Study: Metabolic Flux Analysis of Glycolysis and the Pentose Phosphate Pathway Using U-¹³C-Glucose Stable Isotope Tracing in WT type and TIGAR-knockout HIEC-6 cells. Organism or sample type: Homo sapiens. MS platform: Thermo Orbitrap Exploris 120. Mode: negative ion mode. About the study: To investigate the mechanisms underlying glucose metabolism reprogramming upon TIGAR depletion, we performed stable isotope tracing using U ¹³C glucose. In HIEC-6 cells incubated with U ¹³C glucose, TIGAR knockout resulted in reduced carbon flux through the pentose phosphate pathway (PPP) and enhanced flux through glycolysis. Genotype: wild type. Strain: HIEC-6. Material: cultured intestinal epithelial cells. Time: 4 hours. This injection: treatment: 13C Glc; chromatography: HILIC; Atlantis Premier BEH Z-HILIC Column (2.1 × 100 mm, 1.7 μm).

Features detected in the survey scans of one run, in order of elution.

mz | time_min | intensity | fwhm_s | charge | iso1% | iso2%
1002.084 | 3.57 | 7.9e5 | 2 | 1 | 26 | -
1006.079 | 3.57 | 7.8e5 | 2 | - | - | -
1008.076 | 3.57 | 5.4e5 | 3 | - | - | -
780.287 | 3.57 | 4.8e5 | 2 | 1 | 46 | 70
336.691 | 3.57 | 4.0e5 | 3 | - | - | -
634.419 | 3.57 | 4.0e5 | 3 | - | - | -
1000.087 | 3.57 | 3.9e5 | 3 | - | - | -
628.427 | 3.57 | 3.8e5 | 3 | - | - | -
817.253 | 3.57 | 2.9e5 | 2 | - | - | -
167.939 | 3.57 | 2.6e5 | 7 | - | - | -
338.689 | 3.57 | 2.2e5 | 3 | - | - | -
486.554 | 3.57 | 2.2e5 | 2 | - | - | -
478.565 | 3.57 | 2.0e5 | 3 | - | - | -
784.281 | 3.57 | 2.0e5 | 3 | - | - | -
182.835 | 3.57 | 1.9e5 | 3 | - | - | -
410.624 | 3.57 | 1.7e5 | 3 | - | - | -
985.149 | 3.57 | 1.7e5 | 2 | - | - | -
130.087 | 3.58 | 6.5e5 | 8 | - | - | -
112.922 | 3.58 | 5.3e5 | 11 | - | - | -
408.627 | 3.58 | 2.5e5 | 3 | - | - | -
636.416 | 3.58 | 2.1e5 | 3 | - | - | -
114.920 | 3.58 | 2.0e5 | 13 | - | - | -
210.931 | 3.58 | 4.7e5 | 9 | - | - | -
187.885 | 3.58 | 4.1e5 | 2 | - | - | -
213.926 | 3.58 | 3.3e5 | 6 | - | - | -
114.056 | 3.58 | 2.5e5 | 13 | - | - | -
118.927 | 3.58 | 2.0e5 | 5 | - | - | -
212.927 | 3.58 | 1.7e5 | 5 | - | - | -
185.076 | 3.59 | 1.3e6 | 1 | - | - | -
113.024 | 3.59 | 6.1e5 | 1 | - | - | -
102.020 | 3.59 | 5.6e5 | 4 | - | - | -
189.882 | 3.59 | 2.9e5 | 3 | - | - | -
356.741 | 3.59 | 2.7e5 | 1 | - | - | -
114.921 | 3.59 | 2.5e5 | 16 | - | - | -
281.249 | 3.59 | 2.5e5 | 28 | - | - | -
143.895 | 3.59 | 1.9e5 | 1 | - | - | -
186.887 | 3.59 | 1.7e5 | 2 | - | - | -
71.014 | 3.59 | 1.2e6 | 1 | - | - | -
105.038 | 3.59 | 1.2e6 | 1 | - | - | -
112.986 | 3.59 | 6.9e5 | 16 | - | - | -
179.056 | 3.59 | 6.8e5 | 2 | - | - | -
101.024 | 3.59 | 6.5e5 | 1 | - | - | -
85.004 | 3.59 | 4.2e5 | 9 | - | - | -
282.809 | 3.59 | 3.7e5 | 2 | - | - | -
280.812 | 3.59 | 3.4e5 | 2 | - | - | -
380.786 | 3.59 | 3.2e5 | 2 | - | - | -
187.092 | 3.59 | 2.8e5 | 1 | - | - | -
378.789 | 3.59 | 2.6e5 | 2 | - | - | -
131.035 | 3.59 | 2.2e5 | 4 | - | - | -
574.742 | 3.59 | 1.9e5 | 2 | - | - | -
181.072 | 3.59 | 1.9e5 | 1 | - | - | -
284.806 | 3.59 | 1.6e5 | 1 | - | - | -
650.673 | 3.59 | 1.6e5 | 1 | - | - | -
748.650 | 3.59 | 1.6e5 | 2 | - | - | -
434.948 | 3.59 | 6.4e5 | 3 | 1 | 9 | -
404.830 | 3.59 | 3.6e5 | 3 | - | - | -
532.925 | 3.59 | 2.6e5 | 3 | - | - | -
672.720 | 3.59 | 1.8e5 | 1 | - | - | -
846.627 | 3.59 | 1.8e5 | 2 | - | - | -
478.763 | 3.59 | 1.7e5 | 2 | - | - | -
382.783 | 3.59 | 1.6e5 | 2 | - | - | -
548.899 | 3.60 | 1.1e6 | 2 | 1 | 13 | 36
211.929 | 3.60 | 8.7e5 | 9 | - | - | -
304.856 | 3.60 | 6.3e5 | 3 | - | - | -
306.853 | 3.60 | 4.7e5 | 2 | - | - | -
402.833 | 3.60 | 4.2e5 | 3 | - | - | -
256.966 | 3.60 | 3.6e5 | 3 | - | - | -
116.072 | 3.60 | 3.3e5 | 9 | - | - | -
88.040 | 3.60 | 3.0e5 | 3 | - | - | -
500.810 | 3.60 | 3.0e5 | 2 | - | - | -
576.740 | 3.60 | 2.9e5 | 2 | - | - | -
502.808 | 3.60 | 2.8e5 | 2 | - | - | -
772.694 | 3.60 | 2.2e5 | 2 | - | - | -
312.927 | 3.60 | 1.9e5 | 3 | - | - | -
674.717 | 3.60 | 1.9e5 | 2 | - | - | -
232.921 | 3.60 | 1.8e5 | 3 | - | - | -
774.692 | 3.60 | 1.8e5 | 2 | - | - | -
746.851 | 3.60 | 1.7e5 | 2 | - | - | -
728.879 | 3.60 | 1.6e5 | 3 | - | - | -
410.903 | 3.60 | 1.6e5 | 4 | - | - | -
328.900 | 3.60 | 1.6e6 | 3 | 1 | 8 | 50
426.877 | 3.60 | 1.1e6 | 2 | 1 | 8 | 54
230.923 | 3.60 | 5.3e5 | 2 | - | - | -
524.854 | 3.60 | 5.1e5 | 3 | 1 | 12 | 77
600.784 | 3.60 | 3.6e5 | 2 | - | - | -
720.809 | 3.60 | 3.3e5 | 2 | - | - | -
698.761 | 3.60 | 2.6e5 | 3 | - | - | -
796.738 | 3.60 | 2.2e5 | 2 | 1 | 21 | 56
332.896 | 3.60 | 1.7e5 | 2 | - | - | -
892.718 | 3.60 | 1.6e5 | 2 | - | - | -
622.831 | 3.61 | 5.6e5 | 2 | 1 | 13 | 68
598.787 | 3.61 | 2.8e5 | 3 | - | - | -
696.764 | 3.61 | 2.6e5 | 3 | - | - | -
407.883 | 3.61 | 2.1e5 | 4 | - | - | -
309.906 | 3.61 | 2.0e5 | 4 | - | - | -
794.741 | 3.61 | 1.9e5 | 2 | - | - | -
894.715 | 3.61 | 1.7e5 | 2 | - | - | -
336.971 | 3.61 | 8.1e5 | 3 | - | - | -
431.928 | 3.61 | 7.9e5 | 3 | 1 | 11 | -
333.951 | 3.61 | 7.7e5 | 4 | - | - | -
529.905 | 3.61 | 6.3e5 | 3 | 1 | 17 | 20
744.853 | 3.61 | 3.6e5 | 2 | - | - | -
528.907 | 3.61 | 2.6e5 | 3 | - | - | -
818.786 | 3.61 | 2.6e5 | 3 | 1 | 20 | 101
722.806 | 3.61 | 2.5e5 | 3 | - | - | -
646.876 | 3.62 | 7.8e5 | 2 | 1 | 17 | 48
238.994 | 3.62 | 5.3e5 | 3 | 1 | 7 | -
332.953 | 3.62 | 3.8e5 | 3 | 1 | 10 | -
116.972 | 3.62 | 3.4e5 | 5 | - | - | -
430.930 | 3.62 | 2.2e5 | 3 | - | - | -
630.902 | 3.62 | 2.2e5 | 3 | - | - | -
662.767 | 3.62 | 1.7e5 | 4 | - | - | -
842.830 | 3.62 | 1.6e5 | 2 | - | - | -
784.788 | 3.62 | 1.6e5 | 3 | - | - | -
146.046 | 3.63 | 3.9e5 | 3 | - | - | -
88.040 | 3.64 | 2.7e5 | 8 | - | - | -
113.024 | 3.65 | 8.6e5 | 1 | - | - | -
123.048 | 3.65 | 8.1e5 | 2 | - | - | -
143.035 | 3.65 | 1.8e5 | 8 | - | - | -
154.062 | 3.65 | 1.6e5 | 6 | - | - | -
75.009 | 3.65 | 6.3e5 | 3 | - | - | -
100.031 | 3.65 | 2.3e5 | 7 | - | - | -
149.055 | 3.66 | 3.5e5 | 5 | - | - | -
173.057 | 3.66 | 3.2e5 | 1 | - | - | -
163.840 | 3.66 | 2.3e5 | 3 | - | - | -
165.837 | 3.66 | 2.2e5 | 4 | - | - | -
313.104 | 3.66 | 1.8e5 | 2 | - | - | -
185.076 | 3.66 | 1.4e6 | 6 | - | - | -
223.050 | 3.66 | 1.1e6 | 2 | - | - | -
71.014 | 3.66 | 9.9e5 | 2 | - | - | -
105.038 | 3.66 | 9.4e5 | 2 | - | - | -
179.056 | 3.66 | 8.9e5 | 7 | 1 | 8 | -
116.929 | 3.66 | 8.2e5 | 3 | - | - | -
373.125 | 3.66 | 7.6e5 | 2 | 1 | 7 | -
134.895 | 3.66 | 6.1e5 | 4 | - | - | -
379.146 | 3.66 | 5.9e5 | 2 | - | - | -
85.029 | 3.66 | 5.9e5 | 7 | - | - | -
101.024 | 3.66 | 5.2e5 | 4 | 1 | 6 | -
119.035 | 3.66 | 4.9e5 | 8 | - | - | -
317.118 | 3.66 | 3.9e5 | 2 | - | - | -
90.019 | 3.66 | 3.0e5 | 7 | - | - | -
136.892 | 3.66 | 2.3e5 | 2 | - | - | -
183.061 | 3.66 | 2.0e5 | 3 | - | - | -
285.002 | 3.66 | 1.9e5 | 2 | - | - | -
311.098 | 3.66 | 1.9e5 | 2 | - | - | -
367.105 | 3.66 | 1.9e5 | 2 | - | - | -
220.050 | 3.66 | 1.7e5 | 2 | - | - | -
378.149 | 3.66 | 1.6e5 | 2 | - | - | -
123.048 | 3.67 | 8.2e5 | 2 | - | - | -
168.989 | 3.67 | 6.0e5 | 4 | - | - | -
116.972 | 3.67 | 3.0e5 | 1 | - | - | -
269.079 | 3.67 | 2.3e5 | 7 | - | - | -
87.009 | 3.67 | 2.0e5 | 10 | - | - | -
76.040 | 3.67 | 1.9e5 | 3 | - | - | -
244.094 | 3.67 | 1.1e6 | 2 | 1 | 16 | -
173.057 | 3.67 | 7.1e5 | 5 | - | - | -
116.072 | 3.69 | 2.8e5 | 7 | - | - | -
132.946 | 3.69 | 1.1e6 | 1 | - | - | -
191.984 | 3.69 | 6.4e5 | 8 | - | - | -
431.928 | 3.70 | 6.5e5 | 5 | 1 | 8 | -
434.948 | 3.70 | 4.7e5 | 4 | 1 | 15 | 23
622.831 | 3.70 | 2.6e5 | 4 | 1 | 15 | -
532.925 | 3.70 | 2.2e5 | 4 | - | - | -
842.830 | 3.70 | 1.7e5 | 3 | - | - | -
450.922 | 3.70 | 1.7e6 | 3 | 1 | 11 | 26
254.968 | 3.70 | 1.5e6 | 3 | 1 | 8 | 14
336.971 | 3.70 | 6.9e5 | 4 | - | - | -
646.876 | 3.70 | 6.1e5 | 3 | 1 | 18 | 50
529.905 | 3.70 | 5.5e5 | 4 | 1 | 23 | 23
238.994 | 3.70 | 5.1e5 | 4 | - | - | -
116.929 | 3.70 | 5.1e5 | 2 | - | - | -
744.853 | 3.70 | 3.3e5 | 2 | 1 | 17 | 49
784.788 | 3.70 | 2.8e5 | 4 | - | - | -
688.809 | 3.70 | 1.9e5 | 4 | 1 | 19 | 33
630.902 | 3.70 | 1.8e5 | 4 | 1 | 26 | 38
548.899 | 3.71 | 7.6e5 | 3 | 1 | 15 | 34
720.808 | 3.71 | 1.7e5 | 4 | - | - | -
722.806 | 3.71 | 1.6e5 | 3 | - | - | -
105.038 | 3.71 | 1.2e6 | 3 | - | - | -
149.055 | 3.71 | 3.9e5 | 1 | - | - | -
686.811 | 3.71 | 3.9e5 | 4 | - | - | -
882.765 | 3.71 | 1.8e5 | 3 | - | - | -
71.014 | 3.72 | 1.2e6 | 3 | - | - | -
113.024 | 3.72 | 1.2e6 | 2 | 1 | 6 | -
123.048 | 3.72 | 9.2e5 | 4 | - | - | -
588.834 | 3.72 | 2.9e5 | 4 | 1 | 15 | -
136.052 | 3.72 | 2.6e5 | 7 | - | - | -
786.786 | 3.72 | 2.0e5 | 3 | - | - | -
506.888 | 3.72 | 1.6e5 | 4 | - | - | -
89.043 | 3.72 | 1.3e6 | 6 | - | - | -
167.066 | 3.72 | 6.1e5 | 6 | - | - | -
103.022 | 3.72 | 1.7e5 | 5 | - | - | -
112.986 | 3.73 | 4.6e5 | 1 | - | - | -
149.055 | 3.73 | 4.0e5 | 1 | - | - | -
161.046 | 3.73 | 3.2e5 | 7 | - | - | -
76.040 | 3.73 | 2.4e5 | 4 | - | - | -
87.027 | 3.73 | 2.2e5 | 7 | - | - | -
131.035 | 3.73 | 2.0e5 | 2 | - | - | -
112.922 | 3.73 | 3.4e5 | 5 | - | - | -
221.031 | 3.74 | 3.2e5 | 2 | - | - | -
119.017 | 3.74 | 3.2e5 | 2 | - | - | -
208.119 | 3.74 | 2.6e5 | 3 | - | - | -
221.053 | 3.75 | 1.0e6 | 2 | - | - | -
85.004 | 3.75 | 4.3e5 | 5 | - | - | -
190.986 | 3.75 | 3.2e5 | 24 | - | - | -
83.025 | 3.75 | 1.7e5 | 6 | - | - | -
134.047 | 3.75 | 2.3e5 | 28 | - | - | -
148.007 | 3.76 | 4.7e5 | 1 | - | - | -
267.999 | 3.76 | 1.6e5 | 2 | - | - | -
159.965 | 3.77 | 1.7e5 | 7 | - | - | -
89.024 | 3.77 | 1.0e6 | 5 | - | - | -
98.949 | 3.77 | 5.0e5 | 2 | - | - | -
70.984 | 3.77 | 2.6e5 | 2 | - | - | -
148.007 | 3.78 | 6.4e5 | 1 | 1 | 5 | 4
168.989 | 3.78 | 5.4e5 | 1 | - | - | -
159.939 | 3.78 | 4.2e5 | 3 | - | - | -
114.949 | 3.78 | 4.2e5 | 3 | - | - | -
86.007 | 3.78 | 2.2e5 | 3 | - | - | -
212.023 | 3.78 | 2.0e5 | 2 | - | - | -
132.946 | 3.78 | 6.0e5 | 2 | - | - | -
112.986 | 3.78 | 3.7e5 | 2 | - | - | -
236.953 | 3.78 | 2.9e5 | 5 | - | - | -
100.946 | 3.78 | 1.8e5 | 8 | - | - | -
136.892 | 3.78 | 5.2e5 | 1 | - | - | -
168.989 | 3.79 | 5.2e5 | 1 | - | - | -
163.840 | 3.79 | 4.0e5 | 3 | - | - | -
165.837 | 3.79 | 4.4e5 | 2 | - | - | -
92.928 | 3.80 | 3.0e5 | 3 | - | - | -
159.939 | 3.81 | 3.0e5 | 2 | 1 | 12 | -
137.892 | 3.82 | 2.2e5 | 2 | - | - | -
92.928 | 3.82 | 4.1e5 | 3 | - | - | -
191.984 | 3.83 | 7.2e5 | 8 | - | - | -
116.972 | 3.83 | 7.1e5 | 6 | 1 | 3 | 34
168.989 | 3.83 | 5.8e5 | 2 | - | - | -
195.906 | 3.84 | 2.9e5 | 7 | - | - | -
317.977 | 3.84 | 1.7e5 | 12 | - | - | -
119.947 | 3.85 | 2.1e5 | 5 | - | - | -
92.928 | 3.85 | 3.9e5 | 2 | - | - | -
94.925 | 3.85 | 2.8e5 | 5 | - | - | -
162.842 | 3.86 | 2.3e5 | 7 | - | - | -
164.840 | 3.86 | 2.0e5 | 7 | - | - | -
187.885 | 3.86 | 3.0e5 | 5 | - | - | -
189.882 | 3.86 | 1.9e5 | 5 | - | - | -
135.895 | 3.87 | 1.7e6 | 2 | 1 | 7 | -
167.834 | 3.87 | 1.1e6 | 1 | - | - | -
173.093 | 3.87 | 1.6e5 | 3 | - | - | -
134.898 | 3.87 | 1.6e5 | 1 | - | - | -
295.050 | 3.88 | 1.4e6 | 2 | 1 | 9 | 35
235.979 | 3.88 | 3.0e5 | 19 | 1 | 21 | -
172.832 | 3.88 | 1.6e5 | 2 | - | - | -
311.024 | 3.88 | 6.8e5 | 2 | 1 | 8 | 35
338.043 | 3.88 | 4.1e5 | 2 | - | - | -
112.986 | 3.88 | 3.8e5 | 11 | - | - | -
571.105 | 3.88 | 1.7e5 | 1 | - | - | -
144.866 | 3.89 | 8.7e5 | 2 | - | - | -
201.026 | 3.89 | 7.1e5 | 22 | - | - | -
134.897 | 3.89 | 3.1e5 | 4 | - | - | -
88.040 | 3.89 | 3.1e5 | 14 | - | - | -
169.831 | 3.89 | 2.4e5 | 2 | - | - | -
174.829 | 3.89 | 1.9e5 | 2 | - | - | -
392.982 | 3.89 | 6.2e5 | 4 | - | - | -
500.171 | 3.89 | 2.6e5 | 4 | - | - | -
452.007 | 3.89 | 2.3e5 | 4 | - | - | -
641.091 | 3.89 | 1.8e5 | 24 | - | - | -
790.203 | 3.89 | 1.8e5 | 3 | - | - | -
112.052 | 3.89 | 1.8e5 | 16 | - | - | -
611.123 | 3.89 | 1.6e5 | 1 | - | - | -
335.069 | 3.90 | 1.3e6 | 5 | - | - | -
773.227 | 3.90 | 1.0e6 | 4 | - | - | -
168.989 | 3.90 | 7.9e5 | 6 | - | - | -
567.086 | 3.90 | 3.6e5 | 4 | - | - | -
364.965 | 3.90 | 3.3e5 | 5 | - | - | -
572.077 | 3.90 | 3.0e5 | 3 | - | - | -
272.054 | 3.90 | 1.3e6 | 2 | - | - | -
757.253 | 3.90 | 6.1e5 | 4 | - | - | -
355.028 | 3.90 | 3.4e5 | 4 | - | - | -
595.149 | 3.90 | 3.2e5 | 4 | - | - | -
1011.324 | 3.90 | 2.8e5 | 4 | 1 | 53 | -
775.224 | 3.90 | 2.6e5 | 3 | - | - | -
74.025 | 3.90 | 2.2e5 | 12 | - | - | -
603.047 | 3.90 | 1.6e5 | 1 | - | - | -
242.043 | 3.91 | 1.7e6 | 3 | - | - | -
532.108 | 3.91 | 7.1e5 | 3 | 1 | 25 | -
789.201 | 3.91 | 5.1e5 | 4 | - | - | -
130.087 | 3.91 | 4.7e5 | 7 | - | - | -
102.020 | 3.91 | 3.1e5 | 3 | - | - | -
132.030 | 3.91 | 2.3e5 | 2 | - | - | -
632.033 | 3.91 | 2.0e5 | 2 | - | - | -
355.034 | 3.91 | 1.9e5 | 2 | - | - | -
569.088 | 3.91 | 1.7e6 | 4 | - | - | -
327.131 | 3.91 | 1.0e6 | 3 | 1 | 20 | -
335.022 | 3.91 | 6.2e5 | 2 | - | - | -
203.082 | 3.91 | 5.2e5 | 3 | - | - | -
281.098 | 3.91 | 3.2e5 | 2 | - | - | -
156.945 | 3.91 | 2.7e5 | 7 | - | - | -
504.050 | 3.91 | 2.5e5 | 3 | - | - | -
175.962 | 3.91 | 1.7e5 | 23 | - | - | -
981.008 | 3.91 | 1.6e5 | 2 | - | - | -
499.168 | 3.92 | 1.2e6 | 4 | - | - | -
338.017 | 3.92 | 9.6e5 | 3 | 1 | 23 | -
255.233 | 3.92 | 8.6e5 | 27 | 1 | 20 | -
85.579 | 3.92 | 4.2e5 | 3 | - | - | -
735.271 | 3.92 | 4.1e5 | 3 | - | - | -
341.969 | 3.92 | 3.7e5 | 3 | - | - | -
116.072 | 3.92 | 3.3e5 | 3 | - | - | -
85.468 | 3.92 | 2.9e5 | 3 | - | - | -
237.339 | 3.92 | 2.6e5 | 2 | - | - | -
494.193 | 3.92 | 2.0e5 | 2 | - | - | -
485.203 | 3.92 | 1.8e5 | 4 | - | - | -
751.243 | 3.92 | 1.7e5 | 3 | - | - | -
79.956 | 3.92 | 1.1e6 | 3 | - | - | -
79.957 | 3.92 | 1.1e6 | 2 | - | - | -
201.071 | 3.92 | 1.0e6 | 3 | 1 | 23 | 19
353.032 | 3.92 | 9.0e5 | 4 | - | - | -
411.155 | 3.92 | 4.3e5 | 2 | - | - | -
134.897 | 3.92 | 3.2e5 | 4 | - | - | -
209.155 | 3.92 | 3.1e5 | 26 | - | - | -
531.110 | 3.92 | 2.5e5 | 4 | - | - | -
253.217 | 3.92 | 2.5e5 | 5 | - | - | -
758.256 | 3.92 | 2.4e5 | 3 | - | - | -
594.106 | 3.92 | 2.3e5 | 3 | - | - | -
302.941 | 3.92 | 2.0e5 | 4 | - | - | -
161.914 | 3.92 | 1.8e5 | 5 | - | - | -
995.350 | 3.92 | 1.6e5 | 3 | - | - | -
173.057 | 3.92 | 1.5e6 | 2 | - | - | -
216.854 | 3.92 | 1.5e6 | 6 | - | - | -
354.030 | 3.92 | 1.1e6 | 3 | - | - | -
272.982 | 3.92 | 4.8e5 | 2 | - | - | -
108.029 | 3.92 | 4.5e5 | 4 | - | - | -
120.032 | 3.92 | 3.1e5 | 25 | - | - | -
775.200 | 3.92 | 2.6e5 | 2 | - | - | -
607.171 | 3.92 | 2.4e5 | 4 | - | - | -
553.091 | 3.92 | 2.0e5 | 4 | - | - | -
127.051 | 3.92 | 2.0e5 | 2 | - | - | -
82.954 | 3.92 | 1.8e5 | 7 | - | - | -
89.024 | 3.93 | 9.3e5 | 11 | - | - | -
114.949 | 3.93 | 7.2e5 | 8 | - | - | -
99.926 | 3.93 | 5.0e5 | 7 | - | - | -
217.854 | 3.93 | 3.9e5 | 5 | - | - | -
774.229 | 3.93 | 3.6e5 | 4 | - | - | -
236.845 | 3.93 | 2.6e5 | 3 | - | - | -
143.916 | 3.93 | 2.5e5 | 6 | - | - | -
214.859 | 3.93 | 2.0e5 | 5 | - | - | -
293.176 | 3.93 | 1.9e5 | 2 | - | - | -
267.066 | 3.93 | 1.9e5 | 3 | - | - | -
447.176 | 3.93 | 7.6e5 | 2 | - | - | -
112.922 | 3.93 | 4.1e5 | 11 | - | - | -
238.969 | 3.93 | 3.2e5 | 24 | - | - | -
1033.307 | 3.93 | 2.9e5 | 3 | - | - | -
73.029 | 3.93 | 2.4e5 | 13 | - | - | -
253.144 | 3.93 | 2.2e5 | 4 | - | - | -
791.198 | 3.93 | 2.0e5 | 3 | - | - | -
83.025 | 3.93 | 1.7e5 | 1 | - | - | -
93.021 | 3.93 | 1.6e5 | 2 | - | - | -
159.939 | 3.94 | 7.4e5 | 7 | - | - | -
165.051 | 3.94 | 4.9e5 | 2 | - | - | -
300.944 | 3.94 | 2.9e5 | 4 | - | - | -
209.077 | 3.94 | 1.3e6 | 2 | - | - | -
436.033 | 3.94 | 1.8e5 | 6 | - | - | -
259.073 | 3.94 | 1.8e5 | 1 | - | - | -
313.021 | 3.94 | 1.7e5 | 2 | - | - | -
146.863 | 3.95 | 7.2e5 | 2 | - | - | -
309.002 | 3.95 | 3.4e5 | 2 | - | - | -
579.175 | 3.95 | 1.6e5 | 5 | - | - | -
295.050 | 3.95 | 1.4e6 | 2 | 1 | 10 | 35
144.866 | 3.95 | 1.1e6 | 2 | - | - | -
190.859 | 3.95 | 9.4e5 | 2 | - | - | -
191.984 | 3.95 | 8.0e5 | 9 | - | - | -
192.856 | 3.95 | 5.0e5 | 3 | - | - | -
338.043 | 3.95 | 2.3e5 | 2 | - | - | -
620.234 | 3.95 | 2.2e5 | 1 | - | - | -
132.900 | 3.96 | 9.1e5 | 6 | - | - | -
117.929 | 3.96 | 6.8e5 | 3 | - | - | -
283.264 | 3.96 | 4.0e5 | 28 | - | - | -
114.934 | 3.96 | 2.8e5 | 5 | - | - | -
238.913 | 3.96 | 2.4e5 | 2 | - | - | -
138.890 | 3.96 | 1.9e5 | 8 | - | - | -
304.979 | 3.96 | 1.9e5 | 3 | - | - | -
164.840 | 3.96 | 1.9e5 | 2 | - | - | -
170.833 | 3.96 | 7.6e5 | 2 | - | - | -
172.830 | 3.96 | 4.5e5 | 3 | - | - | -
162.842 | 3.96 | 1.9e5 | 2 | - | - | -
177.903 | 3.96 | 1.7e5 | 2 | - | - | -
217.003 | 3.97 | 6.6e5 | 25 | - | - | -
187.885 | 3.97 | 2.9e5 | 2 | - | - | -
118.927 | 3.97 | 2.6e5 | 3 | - | - | -
189.882 | 3.97 | 1.8e5 | 2 | - | - | -
92.928 | 3.97 | 4.5e5 | 2 | - | - | -
210.931 | 3.97 | 2.6e5 | 3 | - | - | -
117.929 | 3.98 | 1.2e6 | 2 | - | - | -
119.947 | 3.98 | 2.8e5 | 2 | - | - | -
94.925 | 3.98 | 2.8e5 | 2 | - | - | -
195.906 | 3.98 | 8.7e5 | 2 | - | - | -
146.966 | 3.98 | 3.0e5 | 1 | - | - | -
154.947 | 3.98 | 1.9e5 | 1 | - | - | -
85.004 | 3.99 | 4.1e5 | 8 | - | - | -
401.097 | 3.99 | 3.8e5 | 1 | - | - | -
255.065 | 3.99 | 3.7e5 | 2 | - | - | -
218.958 | 3.99 | 3.1e5 | 24 | - | - | -
74.025 | 3.99 | 1.7e5 | 2 | - | - | -
